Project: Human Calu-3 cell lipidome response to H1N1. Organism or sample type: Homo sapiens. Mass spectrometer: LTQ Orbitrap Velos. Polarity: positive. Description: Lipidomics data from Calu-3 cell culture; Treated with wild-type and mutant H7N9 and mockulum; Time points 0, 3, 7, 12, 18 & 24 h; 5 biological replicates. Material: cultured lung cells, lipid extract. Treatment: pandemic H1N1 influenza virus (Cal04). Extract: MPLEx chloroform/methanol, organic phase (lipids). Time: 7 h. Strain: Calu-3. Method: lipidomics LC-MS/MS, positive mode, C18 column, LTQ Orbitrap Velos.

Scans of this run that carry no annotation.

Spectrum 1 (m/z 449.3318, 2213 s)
95.9631 [188]
104.0527 [149]
115.8631 [172]
128.9586 [154]
196.9365 [242]
318.8585 [204]
347.0367 [182]
358.8896 [290]
371.1881 [312]
389.2953 [425]
407.2921 [944]
408.7899 [239]
409.7811 [999]
419.7853 [221]
431.3895 [242]
432.2871 [488]

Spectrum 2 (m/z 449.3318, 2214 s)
109.1240 [173]
151.1770 [57]
184.0221 [58]
185.1537 [75]
207.2008 [55]
243.1828 [89]
251.2812 [52]
255.0190 [66]
267.1275 [69]
268.9618 [67]
275.2515 [64]
289.1786 [62]
297.3215 [150]
329.2198 [95]
335.2531 [95]
347.2244 [54]
365.3154 [136]
370.3517 [57]
375.2450 [156]
387.3435 [108]
388.7336 [62]
389.3803 [457]
390.4252 [210]
391.3297 [262]
392.1744 [80]
393.1056 [150]
404.0491 [66]
406.3284 [126]
408.1821 [127]
413.4273 [133]
414.4102 [59]
417.1817 [58]
431.1519 [999]
432.1395 [409]
433.1735 [122]
440.9103 [70]

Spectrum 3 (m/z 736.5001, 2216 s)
184.0117 [999]
595.5626 [31]
718.5272 [56]
719.5140 [58]

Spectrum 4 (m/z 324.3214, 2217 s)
123.0979 [77]
160.0204 [34]
185.2008 [34]
198.1771 [41]
209.1194 [93]
212.1734 [76]
213.1005 [35]
232.1128 [76]
233.2495 [66]
235.2041 [120]
247.1758 [103]
260.1190 [90]
264.1468 [430]
265.0244 [155]
266.3344 [50]
280.1292 [126]
281.2195 [92]
295.9760 [50]
306.2153 [999]
307.2303 [702]
308.0654 [40]
310.1558 [62]
320.1073 [116]

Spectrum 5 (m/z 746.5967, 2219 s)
183.9834 [999]
184.9729 [52]
463.2398 [36]
473.2990 [38]
547.3715 [86]
561.6220 [55]
573.5437 [36]
605.6008 [295]
648.4735 [57]
661.2080 [43]
686.1105 [49]
687.4963 [46]
728.3909 [239]
729.5087 [185]

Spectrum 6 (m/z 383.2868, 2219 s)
95.0842 [194]
98.9741 [305]
109.0996 [261]
112.9896 [159]
123.1153 [115]
148.8190 [80]
149.1315 [107]
164.8760 [80]
165.1708 [99]
175.1088 [124]
247.2380 [144]
295.1483 [100]
309.2414 [724]
327.0743 [231]
327.2523 [999]
328.3439 [81]
336.8145 [94]
352.2500 [97]
360.1034 [88]
365.2652 [170]
365.3147 [256]
366.0689 [84]
378.0555 [95]

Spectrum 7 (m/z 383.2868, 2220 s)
167.1152 [61]
173.0602 [45]
175.1501 [82]
184.0930 [75]
199.1721 [92]
207.1317 [47]
213.2260 [89]
216.7513 [49]
219.1944 [82]
223.2769 [52]
226.9821 [131]
235.2306 [114]
237.1660 [78]
251.0581 [62]
257.2532 [47]
259.3087 [134]
267.2711 [101]
271.2368 [81]
281.0204 [51]
288.2113 [82]
295.2059 [105]
301.3757 [74]
304.1184 [51]
309.2168 [166]
323.2242 [287]
326.1797 [44]
327.2919 [67]
337.1266 [54]
338.0375 [89]
339.0337 [124]
347.2406 [110]
348.3867 [55]
351.2182 [156]
355.2366 [136]
365.2497 [999]
366.1730 [351]

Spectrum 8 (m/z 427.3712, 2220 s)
95.0840 [41]
101.0584 [647]
111.0425 [999]
115.0223 [55]
121.0968 [35]
129.0529 [500]
147.0631 [37]
157.0316 [44]
175.0425 [306]
309.2563 [35]
311.2758 [60]
327.2682 [34]
329.2843 [56]
367.2997 [152]
385.3105 [399]

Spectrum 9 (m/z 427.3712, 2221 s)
111.0711 [41]
128.9913 [137]
269.1326 [999]
287.1954 [262]
367.2885 [77]
409.2101 [68]
410.3427 [52]

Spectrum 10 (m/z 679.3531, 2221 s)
128.9515 [88]
133.0842 [211]
144.0949 [41]
154.1897 [40]
161.8420 [39]
184.0704 [999]
185.0746 [65]
248.7616 [51]
291.2233 [45]
308.2719 [50]
331.6955 [42]
418.0313 [50]
542.4879 [42]
559.1407 [43]
630.3553 [45]

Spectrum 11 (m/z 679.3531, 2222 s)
184.0504 [225]
186.1669 [58]
321.1359 [48]
323.1410 [46]
335.0561 [68]
336.2781 [59]
427.2617 [79]
433.7228 [56]
461.3142 [75]
462.4306 [48]
492.3274 [48]
493.4516 [47]
499.3974 [44]
517.2018 [63]
529.2479 [65]
536.1899 [77]
539.0490 [47]
543.1816 [77]
559.3735 [117]
563.7489 [56]
581.9003 [132]
594.2063 [161]
595.1932 [74]
617.6016 [67]
618.4111 [50]
619.3373 [145]
621.2415 [658]
631.8497 [95]
633.5197 [62]
637.2122 [76]
643.4983 [161]
649.1550 [50]
660.6082 [119]
661.4451 [975]
662.4332 [999]
665.7493 [103]

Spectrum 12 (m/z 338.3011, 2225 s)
95.0845 [996]
100.0744 [391]
104.0025 [255]
109.0993 [654]
142.1226 [272]
149.1297 [350]
155.1043 [266]
166.0592 [275]
194.0093 [308]
229.9203 [400]
255.8804 [252]
256.2603 [352]
269.3130 [253]
296.1439 [424]
303.2998 [813]
321.3100 [999]
